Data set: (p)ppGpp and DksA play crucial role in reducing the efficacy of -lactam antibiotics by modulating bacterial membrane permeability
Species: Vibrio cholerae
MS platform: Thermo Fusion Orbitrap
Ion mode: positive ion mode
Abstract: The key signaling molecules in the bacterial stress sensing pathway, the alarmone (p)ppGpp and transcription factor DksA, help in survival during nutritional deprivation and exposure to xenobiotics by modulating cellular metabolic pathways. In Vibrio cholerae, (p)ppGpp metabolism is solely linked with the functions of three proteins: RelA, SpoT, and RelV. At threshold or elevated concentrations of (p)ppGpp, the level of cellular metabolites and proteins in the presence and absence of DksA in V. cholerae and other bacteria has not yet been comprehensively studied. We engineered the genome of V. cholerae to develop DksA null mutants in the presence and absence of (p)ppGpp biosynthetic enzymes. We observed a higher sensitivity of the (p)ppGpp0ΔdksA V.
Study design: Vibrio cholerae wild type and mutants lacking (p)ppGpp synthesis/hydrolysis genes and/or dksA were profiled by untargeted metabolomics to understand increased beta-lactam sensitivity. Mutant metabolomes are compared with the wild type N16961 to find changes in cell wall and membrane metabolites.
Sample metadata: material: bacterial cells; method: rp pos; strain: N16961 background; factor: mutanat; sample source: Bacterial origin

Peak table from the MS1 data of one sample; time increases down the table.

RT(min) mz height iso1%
9.56 239.1251 1.1e4 -
9.56 181.1223 1.0e4 -
9.56 371.1629 9.4e3 -
9.56 140.9525 8.3e3 -
9.59 227.2005 2.5e4 -
9.59 761.4899 2.5e4 -
9.59 255.0588 2.4e4 -
9.59 325.2713 2.2e4 -
9.59 193.1223 2.0e4 -
9.59 184.0581 1.8e4 -
9.59 194.1176 1.7e4 -
9.59 451.1643 1.5e4 -
9.59 120.9809 9.9e3 -
9.59 127.0754 9.2e3 -
9.62 249.1471 4.3e4 -
9.62 201.1274 4.1e4 -
9.62 271.1304 3.9e4 -
9.62 249.1489 2.3e4 -
9.62 233.1538 1.9e4 -
9.62 141.0911 1.7e4 -
9.62 167.1431 1.6e4 -
9.62 379.2819 1.3e4 -
9.62 147.1200 1.3e4 -
9.62 144.1383 1.1e4 -
9.62 141.0139 8.3e3 -
9.67 203.1407 4.6e4 -
9.67 527.3115 4.5e4 -
9.67 237.1488 2.7e4 -
9.67 189.1274 1.7e4 -
9.67 186.1853 1.6e4 -
9.67 571.2880 1.6e4 -
9.70 299.1617 3.1e4 -
9.70 221.1173 1.9e4 -
9.70 207.1378 1.7e4 -
9.73 791.4812 1.7e4 -
9.73 275.1631 1.2e4 -
9.76 237.1459 2.1e4 -
9.76 270.2793 1.9e4 -
9.76 800.4752 1.6e4 -
9.76 806.4182 1.5e4 -
9.76 784.4970 1.3e4 -
9.76 154.1308 9.2e3 -
9.79 162.9914 2.1e4 -
9.79 505.2536 1.6e4 -
9.79 739.4500 1.3e4 -
9.79 131.9614 1.1e4 -
9.79 742.4713 9.6e3 -
9.79 130.1591 8.6e3 -
9.79 333.3001 8.6e3 -
9.82 314.3054 2.3e4 -
9.82 347.1844 1.7e4 -
9.82 187.1118 1.6e4 -
9.82 727.5072 1.4e4 -
9.82 151.0452 1.2e4 -
9.82 823.4826 1.0e4 -
9.82 163.0390 9.4e3 -
9.85 319.0788 3.8e4 -
9.85 251.1642 1.3e4 -
9.85 206.1023 1.1e4 -
9.85 140.0319 7.4e3 -
9.88 253.1410 2.3e4 -
9.88 223.2057 1.2e4 -
9.88 257.1359 1.0e4 -
9.88 448.1165 8.5e3 -
9.88 105.0398 8.2e3 -
9.88 221.1901 8.1e3 -
9.91 150.1125 3.5e4 -
9.91 446.2538 3.1e4 -
9.91 765.4654 2.7e4 -
9.91 816.4471 1.9e4 -
9.91 453.1882 1.4e4 -
9.91 728.0084 1.1e4 119
9.91 335.1654 1.0e4 -
9.91 162.9737 9.1e3 -
9.91 267.0327 8.5e3 -
9.91 277.2650 7.9e3 -
9.94 243.1955 2.3e4 -
9.94 293.2100 1.8e4 -
9.94 743.9837 1.7e4 -
9.94 245.0508 1.1e4 -
9.94 191.1795 9.0e3 -
9.94 205.1951 8.3e3 -
9.97 371.3267 4.1e4 -
9.97 267.1567 3.5e4 -
9.97 289.1410 3.4e4 -
9.97 209.1536 2.8e4 -
9.97 735.4959 2.5e4 94
9.97 331.1880 2.0e4 -
9.97 469.2199 1.6e4 -
9.97 335.2193 1.1e4 -
9.97 89.0598 1.1e4 -
9.97 442.3010 9.1e3 -
10.00 247.1694 2.3e4 -
10.00 163.0795 2.2e4 -
10.00 272.2041 1.7e4 -
10.00 307.1906 1.7e4 -
10.00 312.1966 1.6e4 -
10.00 715.4527 1.1e4 -
10.00 321.2062 1.0e4 -
10.00 485.2872 9.9e3 -
10.03 294.2428 4.0e4 -
10.03 221.1172 4.0e4 -
10.03 381.2613 3.9e4 -
10.03 257.1512 3.3e4 -
10.03 688.5366 2.1e4 -
10.03 623.5359 2.1e4 44
10.03 376.3057 2.1e4 -
10.03 325.2375 1.6e4 -
10.03 320.3161 1.2e4 -
10.06 454.2927 3.5e4 -
10.06 521.4565 3.1e4 -
10.06 730.4742 1.9e4 -
10.06 744.9910 1.9e4 -
10.06 465.2613 1.4e4 -
10.06 722.4880 1.4e4 128
10.06 595.9201 1.3e4 -
10.09 275.2007 3.2e4 -
10.09 645.4492 2.5e4 -
10.09 775.5488 1.9e4 62
10.09 734.4707 1.7e4 -
10.09 775.4208 1.5e4 -
10.09 774.5276 1.2e4 -
10.09 273.1852 1.2e4 -
10.09 693.4702 1.2e4 -
10.09 304.2305 1.1e4 -
10.09 773.5207 9.6e3 -
10.12 566.4415 4.5e4 -
10.12 163.1118 4.3e4 -
10.12 237.1850 4.3e4 -
10.12 332.2795 3.9e4 -
10.12 736.5020 3.8e4 81
10.12 573.9067 2.5e4 -
10.12 233.1538 2.5e4 -
10.12 708.5088 2.2e4 -
10.12 728.4836 2.1e4 -
10.12 387.2341 2.0e4 -
10.12 316.3091 1.7e4 -
10.12 94.0652 1.5e4 -
10.12 459.3281 1.2e4 -
10.15 281.1723 4.3e4 -
10.15 340.3576 3.2e4 -
10.15 298.3468 2.1e4 -
10.15 259.2056 1.4e4 -
10.17 259.1904 2.4e4 -
10.17 480.3086 8.7e3 -
10.20 353.1081 4.1e4 -
10.20 371.1949 2.9e4 -
10.20 483.2718 1.9e4 -
10.20 551.8939 1.7e4 69
10.20 366.3731 1.6e4 -
10.20 882.5700 1.6e4 -
10.20 261.1851 1.5e4 -
10.20 554.3716 1.1e4 -
10.20 646.4526 8.3e3 -
10.23 412.3786 4.5e4 -
10.23 207.1744 4.3e4 -
10.23 217.1587 3.9e4 -
10.23 696.4892 3.8e4 -
10.23 369.1620 2.6e4 -
10.23 792.5747 2.2e4 -
10.23 300.2899 2.2e4 -
10.23 522.4599 1.4e4 -
10.23 317.2115 1.3e4 -
10.23 434.3609 1.1e4 -
10.26 280.2636 3.7e4 -
10.26 529.8807 2.1e4 -
10.26 532.3585 1.4e4 -
10.26 527.4027 1.3e4 -
10.29 347.2193 2.8e4 -
10.29 315.1957 2.7e4 -
10.29 606.2802 1.8e4 -
10.29 510.3452 1.2e4 -
10.29 746.4933 1.0e4 -
10.29 127.0754 8.4e3 -
10.32 195.1744 3.1e4 -
10.32 723.5094 2.8e4 -
10.32 417.1394 2.6e4 -
10.32 603.5348 2.5e4 -
10.32 289.2163 2.1e4 -
10.32 401.1670 2.1e4 -
10.32 797.5306 1.9e4 -
10.32 507.8675 1.9e4 59
10.32 824.5226 1.8e4 52
10.32 234.0972 1.8e4 -
10.32 245.0508 1.6e4 -
10.32 297.0826 1.4e4 -
10.32 539.2618 1.3e4 -
10.32 247.2268 1.3e4 -
10.32 793.5784 9.8e3 -
10.32 75.0442 9.1e3 -
10.35 537.5354 3.9e4 -
10.35 253.2164 3.2e4 -
10.35 313.2348 2.6e4 -
10.35 295.2260 1.7e4 -
10.35 738.9927 9.1e3 -
10.38 386.7326 3.6e4 -
10.38 401.2875 3.6e4 -
10.38 391.7540 3.5e4 -
10.38 750.5371 3.1e4 -
10.38 357.2612 2.9e4 -
